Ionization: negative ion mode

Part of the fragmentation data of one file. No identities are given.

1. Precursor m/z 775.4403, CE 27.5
peak 150.0838 2240; peak 199.2129 2410; peak 207.0911 2581; peak 211.1331 10000; peak 277.2176 5029; peak 296.3181 2739

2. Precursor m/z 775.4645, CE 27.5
peak 78.9578 200; peak 79.9561 270; peak 96.9589 10000

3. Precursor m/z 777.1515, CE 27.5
peak 63.0227 210; peak 65.0019 430; peak 83.0125 300; peak 107.0127 950; peak 109.0283 620; peak 125.0234 230; peak 137.0234 1930; peak 151.0027 3350; peak 152.0068 100; peak 163.0025 140; peak 165.0181 140; peak 169.0134 370; peak 178.9978 2830; peak 192.0057 220; peak 193.0135 190; peak 271.0246 360; peak 287.0191 100; peak 316.0220 520; peak 317.0299 10000; peak 318.0333 710; peak 625.1404 140; peak 777.1516 350

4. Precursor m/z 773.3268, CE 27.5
peak 78.9577 220; peak 79.9561 310; peak 96.9589 10000

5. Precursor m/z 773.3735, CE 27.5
peak 59.0124 960; peak 71.0126 550; peak 78.9579 540; peak 79.9558 840; peak 80.9639 890; peak 83.0489 460; peak 96.9591 3870; peak 101.0232 770; peak 112.9361 1290; peak 123.0078 390; peak 125.0231 890; peak 169.0134 1120; peak 209.1176 10000; peak 227.1289 1960; peak 253.0925 910; peak 273.0015 460; peak 292.0316 440; peak 301.0002 850; peak 327.2173 710; peak 373.0465 510; peak 445.2070 1090; peak 458.0502 410; peak 773.3793 1910

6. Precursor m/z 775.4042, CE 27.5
peak 59.0125 1070; peak 61.0850 350; peak 71.0125 630; peak 78.9578 1630; peak 96.9590 1920; peak 125.0964 350; peak 152.9947 760; peak 163.1117 660; peak 171.1019 1780; peak 199.0966 2891; peak 201.1125 1130; peak 207.1022 3789; peak 225.1129 4900; peak 235.0810 520; peak 243.1230 400; peak 253.0926 1650; peak 277.2171 10000; peak 278.2207 1320; peak 280.1396 370; peak 356.8958 400; peak 435.1867 690; peak 443.1911 780; peak 461.2015 2020; peak 695.3998 4529; peak 696.4030 610; peak 721.4168 4819; peak 722.4249 560; peak 775.3954 2800

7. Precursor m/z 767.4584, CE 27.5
peak 59.0125 1470; peak 71.0126 200; peak 80.9639 120; peak 89.0232 130; peak 101.0232 230; peak 113.0232 120; peak 161.0452 120; peak 183.1383 600; peak 193.1229 170; peak 211.1333 10000; peak 212.1368 480; peak 235.0819 220; peak 253.0925 670; peak 277.2171 6089; peak 278.2205 480; peak 429.2128 110; peak 447.2234 570

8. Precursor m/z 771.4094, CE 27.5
peak 70.0864 10000; peak 76.0165 1820; peak 109.0346 2140; peak 171.1022 1940; peak 223.1335 5708; peak 293.2120 6909; peak 771.4049 4519

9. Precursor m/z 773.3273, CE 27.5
peak 78.9578 210; peak 79.9561 300; peak 96.9589 10000; peak 453.0925 100; peak 713.3062 100

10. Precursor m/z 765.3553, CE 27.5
peak 59.0125 100; peak 60.9918 1760; peak 71.0125 110; peak 87.0076 480; peak 88.0029 490; peak 88.9868 10000; peak 89.0232 3311; peak 122.8932 110; peak 148.9090 240; peak 277.2180 120; peak 397.1346 260; peak 483.0448 100; peak 729.2798 160

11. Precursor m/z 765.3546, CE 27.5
peak 60.9918 1780; peak 71.0126 120; peak 87.0075 270; peak 88.0027 310; peak 88.9868 10000; peak 89.0231 1720; peak 103.9191 170; peak 104.9271 120; peak 122.8932 100; peak 148.9088 340; peak 397.1344 170; peak 483.0470 130; peak 487.0345 110; peak 729.2753 180

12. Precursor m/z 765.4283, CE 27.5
peak 59.0125 840; peak 71.0125 170; peak 101.0234 110; peak 183.1384 630; peak 193.1221 190; peak 211.1334 10000; peak 212.1366 500; peak 235.0825 130; peak 253.0922 270; peak 429.2127 230; peak 447.2237 1070; peak 448.2268 120; peak 623.3422 300; peak 641.3552 240

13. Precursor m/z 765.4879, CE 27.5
peak 59.0125 940; peak 73.0394 680; peak 113.0344 260; peak 115.0862 270; peak 129.1021 930; peak 130.0610 400; peak 151.0865 510; peak 155.0815 290; peak 168.1125 320; peak 169.0975 470; peak 183.1384 560; peak 186.1238 1130; peak 207.1494 380; peak 211.1334 9092; peak 212.1369 440; peak 224.1761 390; peak 242.1862 630; peak 243.1450 330; peak 281.1980 600; peak 299.2075 450; peak 342.2128 270; peak 356.2307 370; peak 398.2766 500; peak 447.2229 1420; peak 512.3186 460; peak 623.3451 260; peak 721.4617 10000; peak 722.4644 1660

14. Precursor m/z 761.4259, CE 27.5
peak 71.0125 1990; peak 185.1175 9321; peak 211.1332 8691; peak 265.1085 1250; peak 277.2165 10000; peak 278.2190 1639; peak 336.2783 1479; peak 447.2225 1740; peak 516.9023 1680; peak 761.4168 5459

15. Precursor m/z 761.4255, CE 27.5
peak 89.0705 1220; peak 171.9666 1010; peak 185.1176 3411; peak 211.1334 3579; peak 219.1021 1420; peak 229.2508 1070; peak 247.0963 1250; peak 265.1063 2310; peak 277.2172 10000; peak 513.3068 1620; peak 532.7669 1140; peak 625.2526 1100; peak 659.7418 1200; peak 761.4272 3989

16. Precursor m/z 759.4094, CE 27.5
peak 57.9085 450; peak 59.0125 630; peak 78.9581 860; peak 91.9043 360; peak 96.9591 920; peak 192.9007 390; peak 209.1177 7119; peak 227.1287 1410; peak 235.0817 900; peak 253.0933 960; peak 277.2169 10000; peak 277.2444 740; peak 278.2203 990; peak 386.0991 490; peak 451.8736 430; peak 476.9879 450; peak 759.4094 2380

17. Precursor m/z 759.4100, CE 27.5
peak 70.8793 4041; peak 78.9575 2130; peak 80.9639 4031; peak 96.9587 5181; peak 199.1328 2981; peak 203.8515 1710; peak 209.1175 7910; peak 227.1288 4009; peak 277.2170 10000; peak 278.2205 2340; peak 602.2725 1890; peak 759.4105 7061

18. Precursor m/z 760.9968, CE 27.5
peak 56.9790 260; peak 70.9947 540; peak 95.0125 520; peak 96.9588 440; peak 98.9898 5332; peak 123.0077 2111; peak 126.9849 4280; peak 154.9798 2020; peak 156.9957 440; peak 166.9973 1220; peak 182.9749 5439; peak 189.0184 240; peak 198.9700 10000; peak 199.9740 360; peak 200.9856 9678; peak 217.0134 260; peak 245.0090 440; peak 247.0249 300; peak 270.9882 280; peak 273.0030 750; peak 298.9825 270; peak 300.9979 470; peak 479.0438 290; peak 645.0195 650; peak 661.0135 400; peak 663.0296 770; peak 679.0253 330; peak 760.9969 610

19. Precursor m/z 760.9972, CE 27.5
peak 65.0018 260; peak 70.9947 520; peak 95.0127 520; peak 96.9590 390; peak 98.9898 5059; peak 123.0077 2350; peak 126.9849 3621; peak 154.9800 1801; peak 166.9978 1130; peak 182.9752 4780; peak 183.9778 240; peak 198.9702 10000; peak 199.9740 350; peak 200.9858 7432; peak 201.0164 250; peak 201.9885 240; peak 245.0093 320; peak 247.0240 350; peak 273.0029 580; peak 298.9834 270; peak 300.9981 280; peak 479.0455 370; peak 645.0176 850; peak 661.0184 570; peak 663.0285 590; peak 679.0220 320; peak 742.9838 450; peak 760.9972 590

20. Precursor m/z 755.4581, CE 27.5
peak 59.0125 530; peak 71.0125 420; peak 78.9575 190; peak 83.0489 380; peak 85.0286 100; peak 89.0233 200; peak 101.0230 260; peak 113.0232 190; peak 122.0183 120; peak 163.1118 350; peak 165.1277 110; peak 209.1177 10000; peak 210.1215 520; peak 227.1287 1230; peak 235.0822 240; peak 253.0925 760; peak 259.1545 160; peak 277.2172 5840; peak 278.2215 620; peak 339.1389 130

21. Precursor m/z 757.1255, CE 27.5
peak 67.0177 320; peak 69.0332 380; peak 95.0126 1070; peak 97.0281 310; peak 107.0128 1500; peak 111.0078 500; peak 123.0076 2661; peak 124.0158 970; peak 125.0234 9800; peak 126.0267 370; peak 136.9867 350; peak 139.0027 700; peak 139.0389 400; peak 140.0106 630; peak 151.0027 470; peak 166.9976 900; peak 168.0055 1170; peak 169.0133 10000; peak 170.0165 450; peak 183.0290 350; peak 300.9984 400; peak 313.0559 410; peak 435.0933 350; peak 453.1050 730; peak 587.1033 1899; peak 605.1144 3049; peak 606.1191 410; peak 757.1252 6602

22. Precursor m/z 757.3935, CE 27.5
peak 72.9474 1710; peak 73.9716 1990; peak 78.9577 3940; peak 86.8873 1760; peak 100.9818 2000; peak 103.0889 1960; peak 132.9405 1960; peak 181.1223 2400; peak 207.1018 4490; peak 225.1128 10000; peak 277.2166 8901; peak 461.2007 6211; peak 721.4141 3589; peak 742.2469 2321; peak 757.3960 8379

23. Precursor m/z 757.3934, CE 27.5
peak 59.0123 1350; peak 71.0126 1190; peak 75.0074 1720; peak 78.9578 2781; peak 80.9636 1000; peak 152.9942 1250; peak 199.1321 1360; peak 207.1002 1600; peak 225.1121 5288; peak 277.2176 10000; peak 278.2235 1240; peak 365.4308 1070; peak 443.1942 1210; peak 590.3673 1150; peak 721.4177 3989; peak 757.3947 9092

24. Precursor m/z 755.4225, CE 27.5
peak 59.0125 660; peak 71.0126 410; peak 83.0490 520; peak 89.0232 250; peak 97.0282 220; peak 101.0231 430; peak 111.0804 440; peak 113.0232 220; peak 163.1119 450; peak 165.1275 380; peak 169.1221 210; peak 171.1016 480; peak 181.1227 170; peak 197.1176 2271; peak 199.1333 250; peak 207.1020 170; peak 209.1176 10000; peak 210.1209 500; peak 211.1334 1260; peak 225.1123 210; peak 227.1283 1290; peak 235.0817 290; peak 253.0926 1340; peak 291.1966 1680; peak 293.2116 400; peak 309.2069 4060; peak 310.2110 300; peak 325.2026 360

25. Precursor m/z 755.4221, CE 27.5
peak 59.0125 1350; peak 71.0124 360; peak 78.9575 360; peak 89.0230 340; peak 151.1113 410; peak 160.0364 280; peak 169.1225 10000; peak 170.1258 670; peak 171.1017 2271; peak 176.0641 310; peak 197.1185 440; peak 235.0816 460; peak 235.9201 300; peak 253.0920 630; peak 277.1102 360; peak 277.2171 7388; peak 278.2204 690; peak 316.3650 320; peak 387.2926 310; peak 405.2129 650; peak 469.9243 300; peak 498.8409 390; peak 709.4141 1281; peak 727.4302 870; peak 755.4207 680

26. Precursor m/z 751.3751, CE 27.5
peak 59.0126 140; peak 71.0124 150; peak 72.9919 270; peak 75.0075 10000; peak 76.0109 100; peak 277.2172 350; peak 397.1347 670; peak 415.1438 200

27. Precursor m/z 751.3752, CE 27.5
peak 59.0125 110; peak 71.0125 130; peak 72.9918 290; peak 75.0075 10000; peak 76.0108 110; peak 89.0232 110; peak 101.0231 100; peak 277.2172 350; peak 397.1346 580; peak 415.1454 190

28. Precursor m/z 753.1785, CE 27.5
peak 124.0156 200; peak 137.0232 230; peak 151.0029 540; peak 163.0026 110; peak 178.9979 560; peak 214.0264 480; peak 242.0212 460; peak 243.0292 200; peak 259.0243 450; peak 270.0173 500; peak 271.0247 2600; peak 272.0280 120; peak 287.0195 1550; peak 288.0238 150; peak 316.0223 7520; peak 317.0287 1620; peak 463.0880 10000; peak 464.0909 1020

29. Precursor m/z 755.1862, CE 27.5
peak 79.9561 290; peak 96.9589 10000; peak 125.0234 110; peak 169.0134 150; peak 657.2189 120

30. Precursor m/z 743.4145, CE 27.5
peak 78.9577 4199; peak 96.9590 700; peak 96.9686 380; peak 152.9950 2900; peak 171.0050 580; peak 171.1020 550; peak 173.0670 380; peak 211.1329 900; peak 255.2328 10000; peak 256.2357 430; peak 277.2172 3850; peak 278.2201 380; peak 279.2335 1040; peak 487.2494 440; peak 507.2713 480

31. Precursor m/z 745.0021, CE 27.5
peak 69.9191 370; peak 69.9230 300; peak 98.9898 1050; peak 123.0080 860; peak 126.9847 610; peak 166.9977 580; peak 182.9750 2380; peak 198.9698 390; peak 200.9857 1510; peak 201.0182 370; peak 229.0131 720; peak 245.0083 510; peak 273.0042 550; peak 274.0116 310; peak 275.0196 1550; peak 298.9829 430; peak 299.9901 340; peak 300.9988 10000; peak 302.0034 780; peak 302.9591 320; peak 463.0526 400; peak 613.0479 610; peak 631.0551 850; peak 663.0302 2820; peak 664.0328 670; peak 665.0451 5059; peak 666.0457 890; peak 745.0020 1080

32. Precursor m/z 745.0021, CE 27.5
peak 59.0122 540; peak 98.9896 680; peak 125.0239 870; peak 145.0296 590; peak 173.0235 590; peak 177.0016 660; peak 182.9737 530; peak 189.0186 750; peak 201.0184 630; peak 232.9897 530; peak 245.0078 910; peak 270.9884 1060; peak 273.0043 850; peak 274.9637 700; peak 276.9796 630; peak 298.9829 560; peak 299.9901 4109; peak 300.9989 2250; peak 302.9598 1210; peak 330.9542 980; peak 331.9621 660; peak 332.9715 10000; peak 344.3718 550; peak 423.3109 500; peak 635.0352 1110; peak 663.0298 8442; peak 664.0331 1990; peak 665.0427 2910

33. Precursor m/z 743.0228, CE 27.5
peak 65.0019 1450; peak 107.0127 2529; peak 125.0233 1400; peak 151.0026 8008; peak 168.9953 1620; peak 169.0129 2170; peak 178.9974 1190; peak 193.0137 6001; peak 194.9754 1680; peak 195.9829 5400; peak 196.9906 2419; peak 203.0345 1270; peak 222.9705 1220; peak 259.0244 2649; peak 271.0242 1100; peak 272.9867 3091; peak 287.0196 4351; peak 300.9790 3181; peak 315.0146 10000; peak 316.0219 9941; peak 328.9760 9429; peak 329.9831 1130; peak 330.9911 3799; peak 331.0652 1730; peak 349.0021 8530; peak 661.0485 3120; peak 663.0664 7119; peak 743.0235 1770

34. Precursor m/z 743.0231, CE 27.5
peak 65.0020 440; peak 98.9898 1050; peak 107.0126 750; peak 109.0283 650; peak 125.0234 450; peak 126.9847 730; peak 137.0233 1550; peak 151.0027 2991; peak 154.9798 360; peak 169.0133 780; peak 178.9978 2230; peak 182.9750 2720; peak 271.0236 400; peak 272.9857 530; peak 287.0193 660; peak 300.9784 490; peak 315.0144 2020; peak 317.0299 10000; peak 318.0327 770; peak 328.9760 2810; peak 331.0667 710; peak 343.0126 670; peak 345.0286 850; peak 424.9861 1040; peak 629.0799 380; peak 661.0504 1190; peak 663.0671 1240; peak 743.0224 550

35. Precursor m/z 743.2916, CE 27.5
peak 96.9589 510; peak 121.0282 310; peak 123.0076 410; peak 125.0235 560; peak 136.0156 4419; peak 137.0236 800; peak 151.0030 840; peak 151.0392 6362; peak 166.0264 3391; peak 167.0327 370; peak 169.0137 530; peak 177.0183 320; peak 181.0499 4880; peak 182.0536 300; peak 205.0493 310; peak 221.0806 740; peak 300.9978 310; peak 342.1115 470; peak 357.0963 1100; peak 357.1344 3000; peak 358.1372 310; peak 369.1347 320; peak 372.1201 1331; peak 387.1447 10000; peak 388.1500 980; peak 567.2236 1040; peak 597.2344 4221; peak 598.2368 550

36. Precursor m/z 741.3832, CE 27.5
peak 59.0125 3340; peak 78.9578 3621; peak 152.9951 4810; peak 169.0134 1350; peak 169.1235 2000; peak 209.1181 1360; peak 211.1325 6519; peak 227.0329 1379; peak 253.0915 1550; peak 277.2176 10000; peak 316.1754 1390; peak 385.8318 1210; peak 505.2559 7642; peak 643.8327 1370; peak 741.3929 2170

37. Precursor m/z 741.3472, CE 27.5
peak 59.0124 930; peak 61.9869 620; peak 71.0127 540; peak 73.0283 260; peak 78.9577 600; peak 79.9560 340; peak 85.0283 280; peak 88.9867 880; peak 95.0679 300; peak 96.9589 1120; peak 107.0126 250; peak 107.9032 270; peak 125.0230 350; peak 161.0453 270; peak 169.0134 890; peak 209.1177 10000; peak 210.1211 380; peak 227.1287 2729; peak 235.0815 390; peak 253.0925 630; peak 273.0037 440; peak 297.2786 250; peak 300.9980 680; peak 327.9742 240; peak 445.2067 860; peak 469.5584 260; peak 663.4159 260; peak 741.3477 1899

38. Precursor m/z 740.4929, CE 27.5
peak 59.0125 360; peak 61.9870 10000; peak 83.0489 300; peak 84.0524 100; peak 225.1606 140; peak 226.1640 120; peak 292.0823 110; peak 678.4996 290; peak 679.5024 1210; peak 680.5053 1760; peak 681.5108 100; peak 740.4924 150

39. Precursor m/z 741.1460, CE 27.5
peak 59.0125 1100; peak 77.0384 220; peak 78.9579 170; peak 121.0285 10000; peak 122.0321 290; peak 141.0159 930; peak 152.9952 120; peak 165.0184 6821; peak 166.0220 170; peak 181.0655 310; peak 191.0349 130; peak 209.1175 1000; peak 210.1209 360; peak 211.1335 170; peak 223.0199 120; peak 225.0549 170; peak 227.1286 170; peak 253.0939 200; peak 277.2172 300; peak 293.2120 540; peak 294.2160 350; peak 313.0726 190; peak 357.0615 1050; peak 505.2570 290; peak 741.1474 490

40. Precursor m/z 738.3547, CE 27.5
peak 59.0124 100; peak 61.9870 10000; peak 89.0230 100; peak 277.2170 130; peak 278.2202 150; peak 398.1379 120; peak 399.1396 140

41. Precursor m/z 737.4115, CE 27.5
peak 59.0125 700; peak 69.0333 490; peak 71.0125 650; peak 71.0488 140; peak 83.0127 160; peak 85.0283 160; peak 89.0230 280; peak 97.0283 110; peak 101.0231 440; peak 113.0231 250; peak 123.0804 140; peak 125.0960 290; peak 151.1120 380; peak 153.1274 120; peak 161.0446 140; peak 161.0963 410; peak 169.1224 450; peak 179.1069 830; peak 197.1176 4951; peak 198.1204 300; peak 223.0972 250; peak 235.0817 110; peak 241.1089 200; peak 253.0926 330; peak 277.2170 6592; peak 278.2202 550; peak 477.1983 150; peak 737.4112 10000

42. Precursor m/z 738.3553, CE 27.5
peak 59.0125 120; peak 61.9870 10000; peak 209.1176 270; peak 277.2177 110; peak 278.2208 110; peak 293.2123 150; peak 399.1398 120

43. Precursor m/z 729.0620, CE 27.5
peak 79.9561 340; peak 96.9588 10000; peak 107.0127 110; peak 137.0232 190; peak 151.0027 340; peak 178.9977 290; peak 317.0299 1820; peak 318.0318 130; peak 631.0934 480

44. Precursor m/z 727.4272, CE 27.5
peak 59.0125 2371; peak 71.0126 230; peak 89.0232 170; peak 101.0232 260; peak 113.0231 120; peak 125.0963 110; peak 127.1121 150; peak 171.1018 8892; peak 172.1051 340; peak 235.0821 340; peak 253.0927 730; peak 277.2171 10000; peak 278.2206 920; peak 513.3044 100

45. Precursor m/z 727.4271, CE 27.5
peak 59.0125 4529; peak 71.0126 430; peak 78.9579 130; peak 79.9561 260; peak 80.9640 140; peak 89.0229 270; peak 101.0232 360; peak 113.0231 200; peak 127.1117 190; peak 151.1117 360; peak 161.0447 120; peak 169.1225 3530; peak 170.1252 130; peak 171.1018 9731; peak 172.1055 330; peak 213.1128 390; peak 231.1232 420; peak 235.0818 130; peak 253.0940 560; peak 277.2171 3301; peak 278.2195 320; peak 407.1932 170; peak 431.1928 130; peak 449.2024 180; peak 467.2107 310; peak 481.2554 190; peak 709.4177 380; peak 727.4269 10000

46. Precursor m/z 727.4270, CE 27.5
peak 59.0125 4080; peak 70.9014 330; peak 71.0124 400; peak 78.9577 270; peak 82.9526 230; peak 84.9497 170; peak 87.0075 140; peak 89.0231 170; peak 101.0232 450; peak 110.1308 140; peak 151.1116 410; peak 152.9942 150; peak 161.0444 160; peak 169.1227 2690; peak 171.1018 4929; peak 172.1046 210; peak 213.1147 150; peak 214.7724 150; peak 253.0916 390; peak 277.2171 6792; peak 278.2202 550; peak 449.2032 190; peak 481.2592 210; peak 620.7566 160; peak 628.9044 160; peak 675.2305 180; peak 709.4203 370; peak 727.4276 10000

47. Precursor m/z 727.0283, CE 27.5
peak 65.0019 1150; peak 83.0124 420; peak 98.9898 1830; peak 107.0127 1300; peak 121.0283 950; peak 123.0077 610; peak 125.0234 560; peak 126.9848 1281; peak 151.0027 4160; peak 154.9798 490; peak 169.0133 1020; peak 178.9977 1700; peak 182.9749 4089; peak 190.9984 420; peak 271.0242 550; peak 299.0194 1470; peak 301.0349 10000; peak 302.0376 620; peak 312.9814 510; peak 330.9926 590; peak 333.0070 650; peak 343.0128 1010; peak 345.0284 2000; peak 424.9854 1100; peak 613.0791 360; peak 645.0552 2080; peak 647.0699 1300; peak 727.0228 690

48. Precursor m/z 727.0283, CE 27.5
peak 96.9587 1170; peak 98.9898 850; peak 107.0128 960; peak 109.0284 940; peak 125.0233 880; peak 126.9852 690; peak 137.0233 2380; peak 151.0028 3899; peak 169.0130 1150; peak 178.9978 2800; peak 182.9749 2820; peak 203.0349 720; peak 243.0291 630; peak 259.0241 1250; peak 271.0247 1400; peak 272.9848 910; peak 287.0197 1910; peak 315.0145 6401; peak 315.0686 730; peak 316.0198 1290; peak 317.0300 10000; peak 318.0334 700; peak 328.9761 5151; peak 463.0888 600; peak 613.0818 1360; peak 645.0562 2159; peak 647.0712 3889; peak 727.0312 840

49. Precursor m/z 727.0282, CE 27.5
peak 65.0019 1200; peak 83.0126 620; peak 107.0127 2061; peak 116.9275 710; peak 125.0054 280; peak 125.0233 1840; peak 151.0027 7578; peak 152.0061 300; peak 153.0006 1420; peak 169.0134 1010; peak 178.9799 940; peak 178.9976 690; peak 179.9879 3689; peak 180.9956 4399; peak 193.0134 400; peak 206.9750 1030; peak 255.0297 280; peak 271.0264 760; peak 299.0196 1170; peak 300.0273 3530; peak 314.9968 4470; peak 316.0000 370; peak 333.0073 10000; peak 334.0110 680; peak 495.0593 890; peak 647.0711 6021; peak 648.0736 840; peak 727.0261 940

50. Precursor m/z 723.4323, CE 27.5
peak 59.0125 500; peak 71.0125 400; peak 73.0281 130; peak 81.0332 110; peak 83.0489 430; peak 85.0281 100; peak 89.0231 230; peak 101.0231 330; peak 113.0234 180; peak 161.0445 120; peak 163.1120 330; peak 165.1275 170; peak 209.1176 8359; peak 210.1211 530; peak 227.1284 980; peak 235.0818 620; peak 253.0925 980; peak 277.2170 10000; peak 278.2205 920

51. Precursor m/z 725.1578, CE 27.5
peak 59.0125 1220; peak 78.9578 1060; peak 80.9638 3049; peak 96.9590 1220; peak 125.0234 970; peak 137.0234 880; peak 155.0522 1500; peak 163.0027 1050; peak 165.0177 1370; peak 209.0077 1310; peak 258.9883 2330; peak 286.9832 3240; peak 319.0099 2030; peak 343.1181 840; peak 383.1145 1520; peak 401.1248 1030; peak 403.1024 810; peak 411.1072 810; peak 427.1023 1550; peak 443.1323 790; peak 459.1295 10000; peak 460.1329 1020; peak 487.1062 3469; peak 523.1948 840; peak 567.1699 930; peak 583.1637 1250; peak 615.1959 1379; peak 643.1865 1360
